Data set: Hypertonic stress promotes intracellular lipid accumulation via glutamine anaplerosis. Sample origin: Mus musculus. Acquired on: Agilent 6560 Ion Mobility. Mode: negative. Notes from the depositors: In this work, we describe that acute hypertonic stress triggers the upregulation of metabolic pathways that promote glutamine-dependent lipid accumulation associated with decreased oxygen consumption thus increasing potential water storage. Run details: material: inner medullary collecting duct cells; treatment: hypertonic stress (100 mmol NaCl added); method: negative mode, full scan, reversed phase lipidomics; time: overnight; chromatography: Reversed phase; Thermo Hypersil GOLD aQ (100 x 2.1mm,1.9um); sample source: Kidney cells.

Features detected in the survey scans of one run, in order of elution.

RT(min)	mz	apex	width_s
0.23	286.999	8.4e3	10
0.38	286.997	8.5e3	13
0.38	281.001	8.2e3	31
0.46	273.010	8.2e3	52
0.50	264.991	7.7e3	21
0.53	369.000	8.8e3	12
0.53	254.988	7.8e3	21
0.58	286.994	8.0e3	11
0.58	242.990	7.9e3	48
0.61	381.337	1.2e4	12
0.68	433.012	8.2e3	60
0.84	286.999	7.8e3	20
0.84	281.000	7.8e3	24
0.86	994.936	8.9e3	24
0.93	269.002	8.4e3	35
0.96	254.989	8.1e3	27
1.09	311.049	1.4e4	5
1.09	350.072	1.2e4	5
1.09	181.992	1.1e4	7
1.11	110.025	2.1e4	6
1.11	200.056	2.0e4	6
1.11	334.076	1.6e4	5
1.11	319.065	1.4e4	5
1.11	151.050	1.4e4	7
1.11	133.015	1.3e4	7
1.11	335.062	1.1e4	4
1.11	111.020	1.1e4	6
1.11	248.055	1.1e4	5
1.11	152.036	8.1e3	8
1.13	125.035	2.2e4	7
1.13	130.087	1.7e4	7
1.13	491.160	1.4e4	6
1.13	232.059	1.4e4	6
1.13	341.115	1.0e4	5
1.13	198.075	8.6e3	6
1.13	493.139	8.4e3	6
1.14	147.045	2.0e4	7
1.14	164.039	1.7e4	6
1.14	311.088	1.1e4	4
1.14	271.070	8.8e3	6
